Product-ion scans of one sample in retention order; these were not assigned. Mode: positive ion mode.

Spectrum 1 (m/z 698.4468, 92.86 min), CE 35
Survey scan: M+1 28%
[
[325.352 18.3]
[444.400 18.1]
[456.981 16.9]
[477.472 24.6]
[502.501 100.0]
[537.109 26.1]
[539.425 15.8]
[564.652 23.0]
[565.448 22.5]
[613.392 47.7]
[627.739 17.3]
[639.877 14.8]
[646.320 60.8]
[652.746 17.2]
[653.547 25.0]
[664.169 21.6]
[680.973 33.4]
[681.894 22.2]
]

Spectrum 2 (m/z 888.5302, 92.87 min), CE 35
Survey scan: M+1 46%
[
[347.418 7.9]
[473.421 7.1]
[529.586 100.0]
[538.204 12.1]
[594.742 10.6]
[614.084 7.5]
[632.260 8.9]
[637.253 14.3]
[647.083 9.6]
[655.278 41.9]
[656.301 10.8]
[673.534 94.2]
[674.147 10.4]
[776.279 8.2]
[813.710 10.0]
[834.812 10.0]
[856.344 21.4]
[869.944 15.6]
]

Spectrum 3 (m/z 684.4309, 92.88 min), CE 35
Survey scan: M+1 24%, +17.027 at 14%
[
[265.233 30.0]
[334.281 27.4]
[341.267 35.7]
[345.297 26.3]
[354.964 38.6]
[411.397 25.5]
[426.977 24.8]
[429.124 71.1]
[487.403 100.0]
[492.941 21.4]
[503.984 22.8]
[557.743 20.8]
[572.217 24.8]
[589.765 25.4]
[623.510 20.2]
[625.986 42.7]
[648.539 75.4]
[666.269 86.9]
]

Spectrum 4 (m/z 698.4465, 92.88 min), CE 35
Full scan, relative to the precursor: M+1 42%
[
[235.260 35.2]
[419.438 23.4]
[427.439 23.2]
[477.151 31.5]
[502.534 100.0]
[511.107 38.0]
[525.420 24.7]
[531.798 24.6]
[563.594 31.7]
[569.437 26.9]
[597.292 36.0]
[609.418 28.0]
[639.556 26.9]
[641.387 30.3]
[655.114 22.3]
[664.127 44.3]
[681.476 55.3]
[683.085 38.2]
]

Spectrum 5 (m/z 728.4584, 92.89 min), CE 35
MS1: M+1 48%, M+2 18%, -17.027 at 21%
[
[353.392 25.2]
[403.462 25.1]
[441.320 19.8]
[451.492 31.1]
[487.466 45.7]
[498.382 18.9]
[513.317 96.3]
[531.410 100.0]
[549.173 80.2]
[560.301 18.8]
[599.567 22.4]
[645.459 29.4]
[665.199 20.9]
[669.048 19.4]
[675.387 22.8]
[682.518 22.9]
[710.488 28.3]
[711.201 39.8]
]

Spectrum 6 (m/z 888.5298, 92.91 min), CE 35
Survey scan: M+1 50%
[
[313.069 9.2]
[378.183 8.8]
[529.465 100.0]
[532.584 11.3]
[542.242 8.9]
[596.719 11.1]
[641.278 6.9]
[655.299 19.9]
[660.104 12.9]
[670.951 7.2]
[673.249 67.9]
[691.008 7.3]
[691.618 11.5]
[754.422 27.3]
[770.636 12.2]
[830.771 6.5]
[842.535 6.9]
[852.269 13.8]
]

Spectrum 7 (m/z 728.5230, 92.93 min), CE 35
[
[322.981 19.7]
[335.251 16.9]
[457.335 15.8]
[475.157 15.3]
[495.492 17.5]
[513.378 43.5]
[531.469 100.0]
[549.204 67.3]
[559.360 27.5]
[561.298 26.1]
[599.463 40.1]
[644.830 15.4]
[654.977 25.3]
[667.524 22.4]
[675.235 34.6]
[692.001 17.3]
[693.087 29.3]
[710.520 40.9]
]

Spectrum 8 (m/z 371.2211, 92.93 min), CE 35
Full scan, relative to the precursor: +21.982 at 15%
[
[163.015 3.5]
[176.851 8.9]
[251.287 3.6]
[253.170 6.9]
[261.203 4.2]
[267.013 5.8]
[269.116 4.3]
[271.029 3.7]
[283.200 3.8]
[296.189 3.5]
[311.212 12.4]
[313.100 4.4]
[324.947 12.1]
[328.307 4.6]
[335.162 8.2]
[353.066 100.0]
[354.152 7.9]
[355.054 53.4]
]

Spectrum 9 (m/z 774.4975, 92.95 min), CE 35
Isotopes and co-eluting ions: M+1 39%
[
[280.819 22.0]
[287.226 17.1]
[354.935 20.6]
[371.293 18.9]
[442.317 15.2]
[491.385 100.0]
[524.197 15.8]
[525.164 14.7]
[527.432 29.9]
[539.167 16.5]
[545.195 24.3]
[571.726 19.3]
[598.044 24.9]
[610.351 17.1]
[681.079 14.8]
[689.276 27.6]
[721.176 19.6]
[756.537 64.6]
]

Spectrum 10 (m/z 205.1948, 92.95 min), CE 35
[
[68.926 3.1]
[80.996 6.0]
[92.945 2.9]
[94.944 31.9]
[97.021 2.1]
[107.025 10.0]
[108.994 48.6]
[111.005 3.2]
[121.066 36.1]
[123.000 20.1]
[135.095 60.4]
[149.140 100.0]
[163.082 26.2]
[177.130 6.8]
[187.052 4.9]
]

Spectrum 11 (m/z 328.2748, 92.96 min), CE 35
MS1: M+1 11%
[
[123.116 2.2]
[128.987 3.1]
[129.990 3.5]
[170.006 2.7]
[214.151 3.9]
[228.227 2.7]
[249.211 2.6]
[250.184 5.2]
[269.214 3.4]
[282.221 3.6]
[292.281 5.2]
[297.023 2.3]
[300.335 2.5]
[310.140 100.0]
[311.093 2.8]
]

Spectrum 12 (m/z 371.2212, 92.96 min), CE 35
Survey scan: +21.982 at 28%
[
[149.129 12.9]
[175.127 12.6]
[177.193 7.4]
[197.053 7.3]
[203.151 12.9]
[209.117 11.8]
[223.279 9.6]
[267.244 8.1]
[269.242 27.6]
[271.183 11.2]
[275.749 10.3]
[295.020 10.2]
[306.135 7.1]
[315.235 8.6]
[339.227 15.2]
[353.271 100.0]
[354.301 8.3]
[355.170 72.8]
]

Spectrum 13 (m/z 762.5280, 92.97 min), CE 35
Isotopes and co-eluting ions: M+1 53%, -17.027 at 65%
[
[395.072 24.1]
[404.300 35.1]
[423.119 39.8]
[449.307 28.0]
[467.126 26.9]
[485.369 58.3]
[501.786 36.2]
[519.435 46.9]
[537.457 33.8]
[573.728 27.8]
[676.500 35.2]
[698.112 39.6]
[699.399 40.7]
[703.009 57.9]
[703.732 29.9]
[716.179 33.6]
[744.487 100.0]
[745.230 46.8]
]

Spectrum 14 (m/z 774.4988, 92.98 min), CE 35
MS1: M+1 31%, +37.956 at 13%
[
[341.927 28.1]
[374.344 26.1]
[444.544 75.7]
[476.425 22.4]
[482.368 22.3]
[491.322 100.0]
[492.193 22.1]
[524.405 75.0]
[527.833 36.0]
[549.373 46.4]
[561.586 43.8]
[587.284 38.0]
[594.507 25.1]
[638.537 23.2]
[666.578 50.1]
[713.517 70.9]
[737.962 36.3]
[757.052 43.5]
]

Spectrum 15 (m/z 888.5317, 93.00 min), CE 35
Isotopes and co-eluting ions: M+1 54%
[
[413.254 26.9]
[473.271 20.3]
[508.997 17.1]
[528.407 29.2]
[529.310 33.2]
[530.722 38.1]
[602.950 21.1]
[633.306 73.4]
[674.388 98.1]
[677.026 26.0]
[679.528 23.1]
[707.052 36.2]
[709.081 19.1]
[755.801 16.0]
[758.889 25.1]
[815.997 48.0]
[853.866 16.0]
[871.580 100.0]
]

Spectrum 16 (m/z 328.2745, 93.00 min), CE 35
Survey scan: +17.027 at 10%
[
[156.181 2.3]
[213.124 2.7]
[214.144 3.6]
[228.033 3.6]
[250.178 6.1]
[282.229 5.9]
[292.281 3.2]
[297.176 3.8]
[300.132 2.1]
[310.211 100.0]
[311.108 3.4]
]

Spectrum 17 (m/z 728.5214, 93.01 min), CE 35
[
[335.220 10.9]
[341.303 8.1]
[381.314 7.3]
[459.411 9.5]
[513.367 73.4]
[517.051 8.6]
[531.347 100.0]
[549.450 15.5]
[599.373 29.3]
[647.562 9.7]
[654.416 6.9]
[661.208 7.1]
[675.240 16.6]
[682.550 7.2]
[693.336 26.8]
[709.460 7.6]
[710.371 22.4]
[711.308 33.2]
]

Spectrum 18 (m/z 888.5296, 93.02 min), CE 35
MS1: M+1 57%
[
[293.034 59.2]
[391.278 39.6]
[401.007 41.6]
[530.609 80.8]
[545.257 48.7]
[617.219 35.9]
[633.492 40.1]
[663.083 34.6]
[674.127 93.4]
[708.169 47.3]
[719.170 28.7]
[722.802 84.7]
[727.412 68.0]
[755.137 52.2]
[829.742 48.1]
[843.589 75.3]
[858.499 47.1]
[871.435 100.0]
]

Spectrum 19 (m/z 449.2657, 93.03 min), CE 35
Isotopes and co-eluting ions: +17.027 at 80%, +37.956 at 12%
[
[165.009 9.5]
[169.096 7.8]
[181.124 12.5]
[203.060 7.3]
[237.134 9.9]
[246.049 8.8]
[251.128 8.8]
[278.946 14.1]
[287.123 8.8]
[298.004 17.3]
[320.331 9.9]
[361.712 15.0]
[383.435 6.8]
[391.428 7.8]
[392.354 12.0]
[404.168 35.7]
[406.021 20.3]
[432.512 100.0]
]

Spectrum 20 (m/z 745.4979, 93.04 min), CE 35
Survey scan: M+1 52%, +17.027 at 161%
[
[253.056 25.4]
[261.310 24.7]
[389.275 23.4]
[449.340 39.2]
[476.236 18.7]
[495.700 18.7]
[541.235 21.5]
[545.330 26.2]
[573.696 34.0]
[578.237 19.2]
[583.643 64.5]
[615.703 22.1]
[639.742 24.7]
[640.359 23.4]
[681.464 18.7]
[685.693 20.7]
[691.035 19.4]
[727.444 100.0]
]

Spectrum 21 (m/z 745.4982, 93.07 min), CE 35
[
[283.055 55.9]
[295.265 62.5]
[419.023 37.4]
[479.291 38.8]
[496.009 59.7]
[503.280 58.9]
[559.525 47.4]
[561.386 38.8]
[563.406 53.2]
[577.470 85.2]
[583.580 38.7]
[589.574 49.0]
[615.352 75.9]
[633.233 49.7]
[640.402 43.3]
[671.182 45.8]
[704.382 47.6]
[727.426 100.0]
]

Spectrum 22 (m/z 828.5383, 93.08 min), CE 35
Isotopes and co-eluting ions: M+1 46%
[
[339.159 54.4]
[367.283 50.4]
[399.429 31.9]
[425.081 42.1]
[455.410 31.9]
[483.476 30.2]
[504.607 30.2]
[548.048 55.4]
[598.576 39.2]
[606.328 73.5]
[620.138 33.8]
[661.354 31.9]
[664.413 28.5]
[731.016 70.7]
[754.338 30.8]
[798.590 100.0]
[802.272 55.6]
[812.525 83.2]
]

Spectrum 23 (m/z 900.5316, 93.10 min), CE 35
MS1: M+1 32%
[
[413.182 34.5]
[414.465 30.9]
[425.104 57.3]
[431.204 100.0]
[503.410 43.3]
[601.577 36.1]
[628.382 34.4]
[658.602 36.3]
[674.795 33.7]
[701.128 27.4]
[702.464 63.7]
[718.013 43.3]
[733.584 64.9]
[736.393 46.6]
[802.447 46.7]
[836.919 34.6]
[882.047 64.0]
[883.239 56.9]
]

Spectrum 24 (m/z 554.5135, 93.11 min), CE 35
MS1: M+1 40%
[
[280.340 3.4]
[518.518 5.8]
[536.520 100.0]
]

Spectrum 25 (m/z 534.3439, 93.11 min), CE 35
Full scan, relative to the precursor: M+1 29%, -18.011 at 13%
[
[219.035 19.4]
[327.320 24.0]
[351.181 18.6]
[364.409 25.7]
[414.131 21.4]
[439.283 17.3]
[445.673 15.9]
[460.665 30.2]
[474.143 35.6]
[476.330 28.2]
[488.501 23.6]
[498.811 23.3]
[500.170 52.9]
[502.562 48.6]
[503.387 34.9]
[515.689 34.0]
[516.431 100.0]
[517.315 49.6]
]

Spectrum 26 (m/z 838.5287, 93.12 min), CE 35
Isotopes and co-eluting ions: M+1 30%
[
[414.395 33.2]
[417.807 27.8]
[434.149 81.8]
[507.295 35.1]
[539.323 40.8]
[627.421 66.5]
[631.981 26.0]
[668.685 57.6]
[675.575 52.8]
[676.353 81.9]
[752.248 26.4]
[763.429 43.3]
[779.555 40.8]
[794.616 100.0]
[796.492 33.4]
[803.094 79.6]
[819.288 35.1]
[820.359 85.1]
]

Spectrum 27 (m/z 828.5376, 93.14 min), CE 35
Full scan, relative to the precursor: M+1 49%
[
[313.110 2.9]
[481.361 2.4]
[519.739 5.1]
[520.349 3.8]
[548.325 9.1]
[562.405 2.2]
[573.016 2.9]
[599.224 5.9]
[612.969 3.6]
[613.727 4.8]
[648.508 5.0]
[666.280 5.3]
[713.874 2.1]
[737.999 2.2]
[782.449 3.2]
[787.386 3.8]
[796.473 100.0]
[811.730 3.6]
]

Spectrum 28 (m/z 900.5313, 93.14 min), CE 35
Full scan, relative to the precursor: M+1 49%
[
[272.086 62.2]
[309.239 31.5]
[432.243 64.5]
[437.724 37.9]
[526.574 47.1]
[531.672 50.3]
[534.198 29.8]
[551.259 48.9]
[573.710 46.9]
[656.014 56.6]
[720.649 54.3]
[757.564 47.0]
[767.999 54.7]
[780.242 43.2]
[786.213 36.0]
[794.673 29.8]
[882.282 100.0]
[883.111 90.5]
]

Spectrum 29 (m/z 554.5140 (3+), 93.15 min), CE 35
[
[280.273 5.1]
[518.395 7.7]
[536.482 100.0]
[537.299 2.0]
]

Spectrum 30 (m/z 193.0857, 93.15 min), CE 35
[
[133.055 2.1]
[160.953 100.0]
]

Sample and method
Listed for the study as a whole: Petroselinum crispum, blank sample
Acquired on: LTQ-FT (Thermo Fisher Scientific)
Sample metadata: cultivar: Paramount; tissue: shoot; treatment: greenhouse grown, 34S labeled; organism: Petroselinum crispum
Title: LC-MS analysis of parsley
